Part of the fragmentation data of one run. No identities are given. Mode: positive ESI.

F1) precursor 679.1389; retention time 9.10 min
<productMz>87.0486 99.0846 115.0783 117.0949 133.0896 175.1352 177.1152 233.1760 676.4297 677.4444</productMz>
<relInt>409 415 365 1000 575 578 526 389 347 385</relInt>

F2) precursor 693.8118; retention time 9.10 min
<productMz>87.0483 108.0896 117.0953 133.0889 175.1354 233.1793 355.2625 389.2527 447.2953 505.3310</productMz>
<relInt>348 339 1000 475 589 345 351 448 416 379</relInt>

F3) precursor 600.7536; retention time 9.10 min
<productMz>117.0937 133.0888 175.1360 389.2518 407.2280 447.2937 465.2706 505.3346 523.3083 581.3538</productMz>
<relInt>1000 390 387 421 387 635 323 407 436 369</relInt>

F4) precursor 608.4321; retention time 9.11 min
<productMz>117.0951 355.0719 389.2490 447.2857 605.3868 605.4802 605.7266 606.0599 606.3939 606.4810</productMz>
<relInt>468 763 597 592 1000 581 814 468 454 433</relInt>

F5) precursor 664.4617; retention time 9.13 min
<productMz>89.0633 99.0838 115.0794 117.0942 133.0887 157.1253 175.1369 177.1160 389.2480 661.4218</productMz>
<relInt>482 406 832 1000 774 490 938 482 430 381</relInt>

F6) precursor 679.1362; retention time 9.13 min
<productMz>87.0486 89.0646 99.0839 108.0893 117.0945 133.0887 157.1274 175.1360 177.1163 233.1773</productMz>
<relInt>624 471 620 579 1000 750 463 795 452 447</relInt>

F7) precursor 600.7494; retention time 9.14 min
<productMz>87.0472 99.0852 115.0810 117.0939 133.0888 157.1244 175.1349 389.2516 447.2937 483.3026</productMz>
<relInt>314 270 500 1000 535 318 485 408 622 308</relInt>

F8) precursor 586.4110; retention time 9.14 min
<productMz>115.0777 117.0951 175.1357 299.1404 301.1563 363.1982 389.2550 447.2910 479.2886 584.6293</productMz>
<relInt>214 442 312 501 1000 225 355 468 275 338</relInt>

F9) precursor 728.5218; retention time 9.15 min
<productMz>108.0901 115.0794 117.0948 157.1245 175.1362 233.1761 389.2532 447.2952 505.3364 563.3795</productMz>
<relInt>437 360 1000 422 810 367 561 613 556 453</relInt>

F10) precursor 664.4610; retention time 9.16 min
<productMz>87.0483 99.0843 117.0954 133.0896 157.1244 175.1348 233.1780 389.2515 447.2896 481.2663</productMz>
<relInt>544 517 1000 658 484 651 592 484 501 451</relInt>

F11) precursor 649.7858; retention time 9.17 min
<productMz>89.0645 99.0852 115.0795 117.0951 133.0895 175.1366 389.2535 447.2978 611.3564 647.4245</productMz>
<relInt>364 605 465 1000 647 548 352 356 340 339</relInt>

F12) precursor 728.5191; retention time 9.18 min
<productMz>117.0945 157.1250 175.1358 233.1774 389.2525 447.2939 505.3356 563.3770 621.4203 679.4584</productMz>
<relInt>1000 370 864 459 577 712 742 523 442 451</relInt>

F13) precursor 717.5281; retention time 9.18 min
<productMz>117.0945 175.1360 233.1762 331.2090 389.2528 447.2950 505.3352 563.3796 621.4205 679.4638</productMz>
<relInt>895 646 326 322 923 1000 787 754 610 535</relInt>

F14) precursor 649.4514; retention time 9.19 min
<productMz>87.0495 115.0796 117.0948 133.0903 175.1359 389.2531 437.2386 447.2955 505.3362 611.3611</productMz>
<relInt>478 547 1000 683 823 569 566 630 479 480</relInt>

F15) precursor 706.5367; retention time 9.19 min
<productMz>99.0845 108.0900 117.0951 157.1259 175.1358 649.4305 649.7654 703.1212 703.4563 703.7918</productMz>
<relInt>441 397 853 391 666 419 400 1000 786 484</relInt>

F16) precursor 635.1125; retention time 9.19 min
<productMz>99.0839 117.0946 133.0893 157.1267 175.1354 389.2527 393.2113 631.9073 632.1587 632.4046</productMz>
<relInt>436 875 544 525 725 476 552 504 1000 916</relInt>

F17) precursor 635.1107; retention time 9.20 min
<productMz>115.0792 117.0947 133.0894 157.1261 175.1356 389.2487 447.2950 505.3337 632.1588 632.4088</productMz>
<relInt>444 1000 656 504 484 488 495 455 790 572</relInt>

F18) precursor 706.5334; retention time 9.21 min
<productMz>87.0485 99.0849 117.0950 157.1250 175.1353 649.4306 649.7646 703.1217 703.4557 703.7928</productMz>
<relInt>441 414 1000 464 590 521 521 938 882 406</relInt>

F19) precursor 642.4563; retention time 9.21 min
<productMz>117.0944 133.0896 175.1357 389.2547 393.2128 447.2940 505.3325 639.4133 639.7479 640.0828</productMz>
<relInt>583 338 527 646 375 699 551 940 1000 796</relInt>

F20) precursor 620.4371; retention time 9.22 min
<productMz>117.0938 133.0894 157.1247 175.1356 349.1863 389.2513 447.2917 477.9857 540.0082 581.3493</productMz>
<relInt>1000 577 552 689 338 443 376 358 726 380</relInt>

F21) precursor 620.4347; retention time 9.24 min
<productMz>117.0946 133.0895 175.1365 389.2498 447.2921 465.2684 505.3390 523.3100 540.0090 581.3490</productMz>
<relInt>1000 599 681 668 744 477 528 526 784 532</relInt>

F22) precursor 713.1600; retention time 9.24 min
<productMz>87.0490 115.0785 117.0943 133.0896 157.1257 175.1354 389.2496 447.2926 505.3356 621.4199</productMz>
<relInt>443 538 1000 442 631 965 579 677 522 425</relInt>

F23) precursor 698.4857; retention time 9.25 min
<productMz>87.0483 89.0648 99.0837 117.0940 133.0885 175.1358 695.9679 696.2230 696.4690 696.7207</productMz>
<relInt>436 410 564 712 604 553 651 863 1000 820</relInt>

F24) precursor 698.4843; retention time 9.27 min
<productMz>89.0642 117.0953 133.0899 175.1363 177.1152 389.2518 695.9659 696.2205 696.4679 696.7224</productMz>
<relInt>310 625 447 318 295 281 607 1000 847 417</relInt>

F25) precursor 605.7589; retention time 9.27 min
<productMz>115.0780 117.0954 157.1269 175.1349 305.1590 389.2527 421.2399 447.2933 479.2862 537.3244</productMz>
<relInt>436 1000 454 684 460 735 573 625 749 550</relInt>

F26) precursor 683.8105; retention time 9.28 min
<productMz>99.0847 117.0945 133.0894 175.1355 177.1155 282.2814 447.2917 628.7626 680.7662 681.4410</productMz>
<relInt>489 1000 762 715 407 498 380 518 511 554</relInt>

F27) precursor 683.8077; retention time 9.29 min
<productMz>87.0482 89.0641 99.0841 115.0785 117.0937 133.0885 175.1358 664.6288 680.7687 681.4423</productMz>
<relInt>473 545 440 471 1000 791 795 422 451 598</relInt>

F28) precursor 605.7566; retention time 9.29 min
<productMz>115.0794 117.0946 175.1360 331.2114 363.1986 389.2536 421.2448 447.2938 505.3375 563.3773</productMz>
<relInt>568 1000 764 577 595 793 584 966 890 558</relInt>

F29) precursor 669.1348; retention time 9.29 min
<productMz>99.0841 115.0798 117.0945 133.0883 157.1260 175.1346 177.1152 666.0888 666.4261 666.7615</productMz>
<relInt>620 609 1000 811 610 577 736 520 542 531</relInt>

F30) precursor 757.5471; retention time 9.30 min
<productMz>117.0943 157.1249 175.1356 233.1767 447.2920 505.3346 563.3745 698.1255 698.4594 698.7955</productMz>
<relInt>1000 501 563 492 495 438 409 451 756 474</relInt>

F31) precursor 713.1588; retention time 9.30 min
<productMz>117.0941 175.1355 389.2529 447.2924 505.3317 563.3769 621.4147 654.1057 654.4345 654.7726</productMz>
<relInt>1000 448 393 645 418 394 391 544 652 456</relInt>

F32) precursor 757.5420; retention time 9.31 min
<productMz>117.0942 175.1358 389.2520 447.2914 505.3351 563.3776 621.4196 698.1285 698.4622 698.7996</productMz>
<relInt>1000 736 701 752 666 645 546 602 778 537</relInt>

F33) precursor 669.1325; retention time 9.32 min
<productMz>89.0645 99.0841 115.0788 117.0943 133.0891 175.1360 177.1156 389.2485 447.2892 505.3297</productMz>
<relInt>323 443 358 1000 678 520 400 365 363 324</relInt>

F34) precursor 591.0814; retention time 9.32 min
<productMz>115.0781 117.0942 157.1255 175.1343 233.1747 313.1981 389.2515 447.2933 505.3332 588.3847</productMz>
<relInt>520 986 594 632 532 637 913 1000 609 551</relInt>

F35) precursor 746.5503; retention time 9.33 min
<productMz>117.0938 175.1355 389.2523 447.2938 505.3354 563.3760 621.4171 679.4615 737.5027 744.8477</productMz>
<relInt>589 495 627 719 592 538 495 411 310 1000</relInt>

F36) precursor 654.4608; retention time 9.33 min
<productMz>87.0475 89.0641 117.0942 133.0899 157.1252 175.1365 282.2805 447.2911 638.6119 651.4198</productMz>
<relInt>467 553 1000 808 674 747 543 484 531 550</relInt>

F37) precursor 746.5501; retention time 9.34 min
<productMz>117.0945 175.1361 389.2530 447.2934 505.3358 563.3779 621.4186 679.4589 737.5046 744.8484</productMz>
<relInt>674 443 656 772 777 575 548 452 343 1000</relInt>

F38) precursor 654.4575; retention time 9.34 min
<productMz>87.0483 115.0794 117.0951 133.0888 157.1254 175.1360 282.2810 393.2091 447.2921 638.6104</productMz>
<relInt>681 657 1000 710 642 862 693 579 558 560</relInt>

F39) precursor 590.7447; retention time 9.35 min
<productMz>99.0844 117.0949 157.1269 334.2426 389.2549 447.2944 482.3006 505.3369 587.8754 588.1292</productMz>
<relInt>455 1000 425 516 451 848 481 465 422 548</relInt>

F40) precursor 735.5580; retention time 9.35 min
<productMz>108.0897 115.0800 117.0939 157.1249 175.1363 732.1508 732.4851 732.8201 733.1537 733.4888</productMz>
<relInt>63 47 91 62 90 593 1000 674 332 143</relInt>

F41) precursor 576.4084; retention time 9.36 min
<productMz>99.0849 115.0786 117.0935 157.1212 233.1768 389.2530 391.2327 447.2971 449.2776 505.3334</productMz>
<relInt>673 554 1000 424 403 838 430 727 381 541</relInt>

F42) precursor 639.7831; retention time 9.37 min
<productMz>89.0641 99.0834 108.0910 117.0939 157.1263 175.1359 447.2960 637.4259 637.6808 637.9326</productMz>
<relInt>341 348 366 910 368 657 371 552 1000 644</relInt>

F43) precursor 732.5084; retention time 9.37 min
<productMz>87.0486 99.0848 108.0896 115.0792 117.0948 157.1260 175.1363 233.1792 729.0024 729.4968</productMz>
<relInt>389 414 549 524 1000 496 792 349 655 389</relInt>

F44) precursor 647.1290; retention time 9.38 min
<productMz>117.0949 349.1841 389.2455 447.2874 505.3295 563.3727 644.0850 644.4222 644.7549 645.0887</productMz>
<relInt>650 351 378 549 467 381 738 1000 642 400</relInt>

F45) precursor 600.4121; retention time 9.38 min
<productMz>87.0472 115.0791 117.0941 175.1361 233.1776 313.2013 447.2947 505.3342 563.3816 598.8859</productMz>
<relInt>647 829 876 1000 418 626 731 411 437 454</relInt>

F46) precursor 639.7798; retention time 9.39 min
<productMz>117.0946 133.0885 175.1361 389.2527 447.2945 505.3372 637.4301 637.6791 637.9303 638.1836</productMz>
<relInt>772 520 641 472 659 447 660 1000 770 451</relInt>

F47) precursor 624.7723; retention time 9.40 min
<productMz>108.0898 117.0944 175.1368 363.1987 389.2523 540.0046 595.3691 621.4191 622.0302 623.0336</productMz>
<relInt>75 136 83 68 78 84 71 63 1000 184</relInt>

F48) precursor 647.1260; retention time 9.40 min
<productMz>117.0944 175.1363 349.1867 389.2461 447.2882 505.3312 563.3698 644.0832 644.4189 644.7564</productMz>
<relInt>781 745 539 861 1000 871 622 803 792 623</relInt>

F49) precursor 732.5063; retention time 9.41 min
<productMz>87.0482 108.0905 115.0789 117.0953 133.0897 157.1258 175.1360 233.1785 728.9981 729.4979</productMz>
<relInt>468 574 819 1000 552 515 776 515 808 708</relInt>

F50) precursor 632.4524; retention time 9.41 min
<productMz>117.0942 175.1368 363.2004 389.2546 425.2605 447.2938 505.3343 629.4092 629.7466 630.0791</productMz>
<relInt>925 535 555 825 500 931 625 1000 963 696</relInt>

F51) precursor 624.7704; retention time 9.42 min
<productMz>117.0948 175.1356 389.2518 447.2929 537.3256 540.0039 595.3685 621.4170 622.0292 623.0327</productMz>
<relInt>142 118 94 113 92 116 106 96 1000 162</relInt>

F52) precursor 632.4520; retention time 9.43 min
<productMz>117.0944 175.1364 305.1596 389.2536 447.2915 454.2848 483.3059 563.3767 629.4138 629.7452</productMz>
<relInt>958 781 533 876 782 594 608 564 1000 852</relInt>

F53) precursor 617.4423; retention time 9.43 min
<productMz>117.0950 133.0886 175.1357 389.2540 403.2513 447.2947 505.3383 614.7344 615.0685 615.4025</productMz>
<relInt>853 518 541 646 411 647 552 933 1000 721</relInt>

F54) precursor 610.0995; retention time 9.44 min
<productMz>87.0485 108.0889 117.0941 157.1254 175.1367 389.2525 435.2600 447.2945 505.3358 551.3428</productMz>
<relInt>644 406 1000 623 766 476 439 476 438 413</relInt>

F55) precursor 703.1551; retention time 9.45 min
<productMz>117.0937 133.0896 175.1355 223.0652 225.0477 299.0652 355.0711 356.0738 359.0300 371.1024</productMz>
<relInt>264 232 298 405 222 586 1000 292 402 311</relInt>

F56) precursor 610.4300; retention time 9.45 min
<productMz>87.0481 117.0953 157.1256 175.1363 377.2165 389.2514 435.2606 447.2968 493.3014 505.3381</productMz>
<relInt>468 1000 485 669 543 683 512 886 478 797</relInt>

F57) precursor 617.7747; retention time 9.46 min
<productMz>117.0944 133.0881 175.1354 389.2516 432.2711 447.2946 505.3379 614.7346 615.0681 615.4034</productMz>
<relInt>822 505 592 1000 403 741 512 506 537 455</relInt>

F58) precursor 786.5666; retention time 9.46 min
<productMz>117.0945 175.1357 389.2522 447.2942 505.3354 563.3759 621.4199 679.4626 732.1506 732.4867</productMz>
<relInt>1000 787 710 644 729 553 615 555 502 547</relInt>

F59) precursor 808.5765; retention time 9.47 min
<productMz>117.0946 175.1355 186.1268 389.2518 505.3362 621.4186 781.5275 804.8538 805.1946 805.5240</productMz>
<relInt>1000 549 460 440 620 461 447 675 728 623</relInt>

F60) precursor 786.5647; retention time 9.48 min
<productMz>117.0951 175.1361 186.1280 389.2532 447.2950 505.3339 563.3777 621.4181 679.4623 737.5026</productMz>
<relInt>906 626 527 774 1000 958 798 644 670 520</relInt>

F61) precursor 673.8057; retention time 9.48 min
<productMz>108.0904 115.0782 117.0945 133.0897 175.1362 233.1777 391.2318 405.2498 671.9330 672.1903</productMz>
<relInt>214 244 515 379 403 291 233 261 550 1000</relInt>

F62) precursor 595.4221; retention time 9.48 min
<productMz>99.0848 108.0898 117.0940 157.1247 175.1355 389.2523 391.2313 447.2951 449.2716 505.3370</productMz>
<relInt>511 592 1000 464 663 930 468 705 618 535</relInt>

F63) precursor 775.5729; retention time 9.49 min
<productMz>117.0945 157.1074 175.1365 389.2524 447.2932 505.3351 563.3781 621.4204 679.4609 737.5020</productMz>
<relInt>754 331 559 838 1000 874 685 733 560 478</relInt>

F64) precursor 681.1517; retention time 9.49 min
<productMz>117.0947 133.0894 175.1360 393.2104 447.2922 505.3316 678.1087 678.4435 678.7774 679.4524</productMz>
<relInt>696 470 651 451 522 451 992 989 1000 645</relInt>

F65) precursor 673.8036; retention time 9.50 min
<productMz>87.0480 115.0787 117.0951 133.0893 175.1360 233.1782 389.2520 447.2884 671.9305 672.1845</productMz>
<relInt>420 545 1000 468 478 456 360 412 524 608</relInt>

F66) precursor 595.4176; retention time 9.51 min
<productMz>108.0892 115.0794 117.0949 157.1252 175.1354 389.2538 391.2319 447.2947 449.2742 505.3390</productMz>
<relInt>393 399 1000 396 622 882 445 988 426 456</relInt>

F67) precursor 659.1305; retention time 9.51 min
<productMz>87.0481 99.0838 108.0898 115.0789 117.0943 133.0884 157.1247 175.1349 233.1755 405.2450</productMz>
<relInt>570 489 410 528 1000 478 516 824 418 442</relInt>

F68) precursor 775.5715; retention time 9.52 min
<productMz>117.0947 175.1354 186.1264 389.2514 447.2925 505.3360 563.3751 621.4189 679.4606 737.5020</productMz>
<relInt>989 698 405 916 1000 950 886 770 644 482</relInt>

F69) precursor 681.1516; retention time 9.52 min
<productMz>117.0946 133.0893 175.1356 389.2523 393.2109 447.2941 658.7708 659.1080 678.4423 679.4557</productMz>
<relInt>1000 732 761 779 692 853 830 835 910 822</relInt>

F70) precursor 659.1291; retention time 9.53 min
<productMz>87.0477 99.0846 108.0892 115.0778 117.0947 133.0894 175.1365 389.2539 447.2923 505.3371</productMz>
<relInt>465 494 470 506 1000 448 758 397 557 429</relInt>

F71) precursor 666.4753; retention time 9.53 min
<productMz>117.0948 133.0891 175.1365 389.2464 447.2854 505.3265 563.3699 663.4313 663.7654 664.1028</productMz>
<relInt>991 530 644 762 853 741 470 1000 863 772</relInt>

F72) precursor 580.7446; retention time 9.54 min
<productMz>87.0483 108.0905 117.0934 157.1241 175.1347 389.2549 405.2434 447.2938 505.3371 563.3762</productMz>
<relInt>461 405 799 513 601 1000 407 611 578 468</relInt>

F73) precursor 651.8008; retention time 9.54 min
<productMz>117.0945 389.2520 648.6872 648.7562 648.9412 649.0920 649.4278 649.7628 649.9210 650.1734</productMz>
<relInt>498 368 542 785 415 1000 766 357 684 940</relInt>

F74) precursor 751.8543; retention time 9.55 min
<productMz>99.0844 108.0897 115.0789 117.0947 133.0898 157.1256 175.1351 233.1760 505.3345 737.4958</productMz>
<relInt>478 442 480 1000 385 607 660 473 493 396</relInt>

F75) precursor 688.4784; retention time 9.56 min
<productMz>117.0945 175.1383 389.2522 447.2911 658.7747 684.9633 685.2133 685.4630 685.7123 685.9562</productMz>
<relInt>446 271 277 282 281 477 535 1000 268 246</relInt>

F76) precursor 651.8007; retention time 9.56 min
<productMz>117.0946 175.1362 389.2542 447.2947 648.6877 648.7554 649.0922 649.4284 649.9207 650.1730</productMz>
<relInt>1000 640 657 725 638 717 658 747 671 657</relInt>

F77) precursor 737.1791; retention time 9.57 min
<productMz>87.0491 99.0853 115.0789 117.0946 133.0894 175.1355 682.7793 722.1487 722.4764 735.4964</productMz>
<relInt>330 511 423 1000 512 596 378 481 489 389</relInt>

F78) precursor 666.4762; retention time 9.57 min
<productMz>117.0949 175.1365 389.2487 447.2915 505.3308 644.1010 644.4313 644.7678 663.4355 664.4386</productMz>
<relInt>691 500 739 830 720 931 1000 697 812 528</relInt>

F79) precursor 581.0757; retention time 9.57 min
<productMz>87.0478 108.0895 115.0776 313.2021 380.2478 389.2513 447.2963 496.3370 505.3352 563.3759</productMz>
<relInt>504 708 473 812 569 550 712 631 1000 762</relInt>

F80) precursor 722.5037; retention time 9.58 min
<productMz>89.0647 99.0849 115.0800 117.0951 133.0895 157.1250 175.1373 177.1169 668.1115 719.4592</productMz>
<relInt>618 490 531 1000 968 637 753 556 541 486</relInt>

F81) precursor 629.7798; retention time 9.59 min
<productMz>87.0487 117.0948 157.1255 175.1368 389.2532 447.2942 626.6740 626.9252 627.9105 628.1632</productMz>
<relInt>228 435 230 409 264 316 226 247 783 1000</relInt>

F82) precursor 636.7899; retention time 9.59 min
<productMz>117.0950 175.1357 313.2014 389.2512 432.2707 447.2940 461.2966 634.0804 634.4169 634.7531</productMz>
<relInt>1000 780 536 793 543 917 614 813 996 601</relInt>

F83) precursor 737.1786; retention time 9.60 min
<productMz>87.0486 117.0946 157.1257 175.1362 505.3342 683.1122 707.4742 722.1422 722.4787 735.5046</productMz>
<relInt>459 829 593 727 659 446 461 552 481 1000</relInt>

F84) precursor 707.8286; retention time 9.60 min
<productMz>87.0481 99.0836 115.0786 117.0946 133.0896 157.1256 175.1367 653.4172 704.7894 705.1208</productMz>
<relInt>563 548 678 1000 646 595 774 571 730 671</relInt>

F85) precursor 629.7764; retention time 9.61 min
<productMz>99.0844 117.0949 175.1362 389.2543 447.2931 505.3357 563.3788 626.6750 627.9100 628.1577</productMz>
<relInt>419 622 412 542 590 416 370 325 753 1000</relInt>

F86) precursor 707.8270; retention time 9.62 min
<productMz>87.0491 99.0839 115.0784 117.0950 133.0879 157.1241 175.1358 177.1145 653.4263 653.7653</productMz>
<relInt>435 580 401 1000 473 340 768 336 469 321</relInt>

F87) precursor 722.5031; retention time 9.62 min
<productMz>87.0482 99.0842 117.0949 133.0900 157.1263 175.1355 177.1150 447.2888 668.4438 707.8096</productMz>
<relInt>426 500 1000 700 562 606 563 443 395 469</relInt>

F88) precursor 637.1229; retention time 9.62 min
<productMz>117.0949 175.1360 374.2289 377.2161 389.2526 447.2957 461.2920 505.3369 634.4180 634.7550</productMz>
<relInt>688 524 477 484 1000 911 636 488 415 430</relInt>

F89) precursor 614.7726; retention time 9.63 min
<productMz>108.0897 115.0782 117.0948 157.1254 175.1356 389.2525 391.2318 447.2950 449.2733 505.3365</productMz>
<relInt>727 454 1000 544 892 515 589 694 489 510</relInt>

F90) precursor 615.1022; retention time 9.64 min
<productMz>87.0476 108.0898 115.0795 117.0950 175.1360 389.2540 391.2318 447.2938 505.3326 563.3802</productMz>
<relInt>500 418 440 1000 830 684 454 866 531 413</relInt>

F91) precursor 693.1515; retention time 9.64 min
<productMz>87.0485 117.0946 133.0892 157.1259 175.1362 177.1154 233.1761 419.2653 447.2926 691.4774</productMz>
<relInt>697 955 1000 686 701 604 607 503 463 750</relInt>

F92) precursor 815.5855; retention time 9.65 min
<productMz>117.0947 175.1359 389.2524 447.2948 505.3348 563.3771 621.4207 812.8920 813.2268 813.5620</productMz>
<relInt>696 739 630 868 827 709 789 958 1000 908</relInt>

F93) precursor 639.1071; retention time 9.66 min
<productMz>117.0955 175.1361 389.2546 447.2943 505.3365 563.3781 614.7463 615.0828 621.4167 637.4317</productMz>
<relInt>671 512 732 939 640 453 518 532 431 1000</relInt>

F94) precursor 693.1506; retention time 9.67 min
<productMz>87.0489 99.0840 115.0786 117.0942 133.0902 157.1266 175.1360 447.2869 505.3290 691.4823</productMz>
<relInt>535 681 499 1000 506 505 960 532 631 655</relInt>

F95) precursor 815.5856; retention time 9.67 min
<productMz>117.0948 175.1364 447.2931 505.3365 563.3790 621.4211 679.4604 812.8941 813.2268 813.5618</productMz>
<relInt>519 426 567 489 483 456 498 654 1000 874</relInt>

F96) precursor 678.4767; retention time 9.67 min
<productMz>87.0475 117.0945 133.0892 175.1348 563.3788 675.4422 675.6898 675.9429 676.1927 676.4429</productMz>
<relInt>349 551 469 428 337 1000 991 747 706 373</relInt>

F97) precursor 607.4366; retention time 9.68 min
<productMz>117.0949 175.1358 380.2467 389.2497 409.2682 417.2648 446.2881 447.2931 475.3096 505.3356</productMz>
<relInt>925 611 557 878 627 693 897 1000 661 607</relInt>

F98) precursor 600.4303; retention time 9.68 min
<productMz>87.0487 108.0899 117.0945 157.1242 175.1367 389.2523 447.2964 463.2930 505.3346 563.3782</productMz>
<relInt>609 783 1000 705 746 871 993 581 606 568</relInt>

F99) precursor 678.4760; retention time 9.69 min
<productMz>87.0486 117.0946 157.1247 175.1373 389.2516 505.3358 675.4399 675.6917 675.9392 676.1918</productMz>
<relInt>474 1000 560 849 523 511 963 971 860 468</relInt>

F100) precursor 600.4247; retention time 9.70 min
<productMz>87.0488 108.0900 117.0949 157.1255 175.1374 389.2514 447.2963 463.2924 505.3350 563.3784</productMz>
<relInt>515 484 1000 530 617 776 747 395 530 537</relInt>

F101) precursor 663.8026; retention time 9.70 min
<productMz>87.0484 99.0855 108.0902 115.0791 117.0945 133.0890 157.1259 175.1350 233.1766 447.2945</productMz>
<relInt>459 485 578 695 1000 455 557 613 442 473</relInt>

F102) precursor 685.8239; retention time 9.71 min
<productMz>117.0945 175.1355 349.1862 389.2455 447.2883 476.2968 505.3283 563.3734 663.4436 663.7798</productMz>
<relInt>807 731 581 787 888 700 1000 658 620 830</relInt>

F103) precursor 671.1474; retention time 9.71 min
<productMz>117.0944 175.1353 389.2539 425.2651 432.2696 447.2939 505.3344 668.1060 668.4384 668.7724</productMz>
<relInt>836 641 651 528 476 653 557 1000 995 661</relInt>

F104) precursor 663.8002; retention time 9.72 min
<productMz>99.0836 115.0783 117.0947 133.0888 157.1267 175.1356 389.2528 447.2947 477.3092 505.3326</productMz>
<relInt>555 488 1000 573 635 897 679 645 467 592</relInt>

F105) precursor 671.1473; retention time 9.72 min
<productMz>117.0946 175.1360 389.2515 425.2654 447.2946 454.2835 563.3795 668.1067 668.4408 668.7733</productMz>
<relInt>1000 597 633 682 843 539 523 761 826 594</relInt>

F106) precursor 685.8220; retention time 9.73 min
<productMz>117.0940 349.1855 389.2457 418.2572 447.2855 505.3281 663.4454 663.7805 664.1140 682.7794</productMz>
<relInt>468 474 588 383 797 545 983 1000 704 487</relInt>

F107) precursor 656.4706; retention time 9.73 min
<productMz>117.0946 175.1366 447.2934 653.4287 653.6768 653.7646 653.9266 654.1013 654.1783 654.4294</productMz>
<relInt>379 287 265 1000 810 438 736 374 374 333</relInt>

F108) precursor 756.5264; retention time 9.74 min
<productMz>117.0944 380.2468 389.2507 409.2674 438.2890 467.3098 467.8141 496.3315 496.8348 525.3542</productMz>
<relInt>677 530 511 716 1000 897 577 781 511 824</relInt>

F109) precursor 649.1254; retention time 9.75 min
<productMz>87.0476 99.0853 108.0896 115.0793 117.0945 133.0894 157.1261 175.1358 389.2545 447.2953</productMz>
<relInt>413 402 568 437 1000 462 563 661 506 505</relInt>

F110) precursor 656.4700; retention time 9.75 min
<productMz>117.0945 175.1363 389.2546 403.2506 447.2954 653.4292 653.6772 653.7647 653.9312 654.1004</productMz>
<relInt>569 399 446 390 451 1000 684 373 648 421</relInt>

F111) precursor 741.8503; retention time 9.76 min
<productMz>87.0488 115.0801 117.0943 133.0885 157.1260 175.1350 177.1163 233.1766 687.4531 687.7871</productMz>
<relInt>320 418 1000 441 480 652 418 374 459 326</relInt>

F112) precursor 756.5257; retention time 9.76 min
<productMz>117.0951 380.2489 389.2528 409.2698 438.2916 438.7935 447.2936 467.3109 496.3335 525.3531</productMz>
<relInt>777 522 533 836 1000 461 635 972 928 530</relInt>

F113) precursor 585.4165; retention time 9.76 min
<productMz>87.0493 117.0951 157.1282 175.1361 233.1803 331.2085 389.2502 447.2948 505.3338 563.3768</productMz>
<relInt>318 1000 368 413 396 306 587 483 316 299</relInt>

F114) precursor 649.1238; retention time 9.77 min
<productMz>115.0793 117.0947 133.0895 157.1250 175.1352 389.2501 447.2931 505.3352 563.3745 621.4205</productMz>
<relInt>430 1000 457 405 670 630 666 686 515 422</relInt>

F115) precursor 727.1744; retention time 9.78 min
<productMz>89.0649 99.0843 115.0787 117.0941 133.0900 157.1252 175.1369 424.2759 672.7738 723.4781</productMz>
<relInt>604 601 484 1000 625 602 664 483 594 625</relInt>

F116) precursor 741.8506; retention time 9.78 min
<productMz>99.0838 115.0796 117.0938 157.1254 175.1357 233.1768 447.2914 505.3304 726.8172 727.1509</productMz>
<relInt>572 451 1000 401 673 349 371 366 501 472</relInt>

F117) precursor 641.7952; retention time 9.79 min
<productMz>117.0952 175.1357 389.2505 409.2698 410.2596 439.2775 447.2933 497.3232 505.3357 639.0879</productMz>
<relInt>1000 592 769 527 600 703 900 553 563 506</relInt>

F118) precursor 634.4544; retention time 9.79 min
<productMz>117.0951 157.1246 389.2512 447.2956 505.3378 563.3776 631.4138 631.6638 631.9161 632.1677</productMz>
<relInt>373 256 277 354 272 241 704 1000 612 339</relInt>

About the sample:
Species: Mus musculus
Instrument: impact
Preparation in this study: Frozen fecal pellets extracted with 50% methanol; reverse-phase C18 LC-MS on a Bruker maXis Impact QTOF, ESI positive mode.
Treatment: uninfected control
Method: LC-MS C18 positive ESI, maXis Impact
Infection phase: post
Health: healthy
Material: feces
Latitude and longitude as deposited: 32.84 N, 117.26 W
Extract: 50% methanol
Time: day 28 post-infection
